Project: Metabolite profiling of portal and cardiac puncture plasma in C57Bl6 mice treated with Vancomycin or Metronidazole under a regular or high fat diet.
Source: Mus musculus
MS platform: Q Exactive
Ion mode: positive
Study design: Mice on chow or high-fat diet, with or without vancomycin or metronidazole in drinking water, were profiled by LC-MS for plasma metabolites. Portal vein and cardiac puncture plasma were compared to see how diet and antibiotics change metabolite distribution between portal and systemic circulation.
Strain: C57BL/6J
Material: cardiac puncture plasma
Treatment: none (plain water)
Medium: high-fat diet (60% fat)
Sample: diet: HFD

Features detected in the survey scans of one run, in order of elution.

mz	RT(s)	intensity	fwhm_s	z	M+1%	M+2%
566.282	384	2.0e5	4	-	-	-
365.103	384	2.0e5	6	-	-	-
615.131	384	1.8e5	2	-	-	-
203.052	385	9.4e5	5	-	-	-
193.096	385	7.9e5	4	-	-	-
217.103	385	2.8e5	7	-	-	-
496.373	385	1.8e5	3	-	-	-
158.026	385	8.9e5	20	-	-	-
626.122	385	7.3e5	3	-	-	-
480.306	385	3.1e6	3	1	26	-
205.096	385	5.4e5	3	-	-	-
103.053	385	2.5e5	1	-	-	-
258.191	385	2.5e5	3	-	-	-
316.209	385	2.1e5	3	-	-	-
262.117	386	3.4e5	3	-	-	-
512.464	386	2.3e5	3	-	-	-
308.192	386	2.1e5	3	-	-	-
246.015	386	1.1e6	6	1	9	-
204.057	386	9.7e5	5	-	-	-
202.064	386	7.5e5	2	-	-	-
244.225	386	3.7e5	3	-	-	-
128.081	386	2.4e5	3	-	-	-
468.306	386	2.4e5	2	-	-	-
173.077	386	2.9e5	9	-	-	-
277.174	387	3.0e5	3	-	-	-
447.060	387	2.4e5	2	-	-	-
240.179	387	1.9e5	2	-	-	-
478.290	387	3.2e6	3	1	27	-
315.135	387	1.2e6	3	1	17	-
264.050	387	7.1e5	3	-	-	-
385.376	387	3.9e5	3	-	-	-
272.231	387	3.2e5	3	-	-	-
711.266	387	1.9e5	2	-	-	-
285.288	387	4.8e5	3	1	22	-
500.272	387	3.8e5	3	1	29	-
220.135	387	3.1e5	3	-	-	-
124.086	388	5.0e5	12	-	-	-
441.279	388	4.6e5	3	1	28	-
443.295	388	1.8e6	3	1	25	-
476.272	388	9.1e5	3	1	23	-
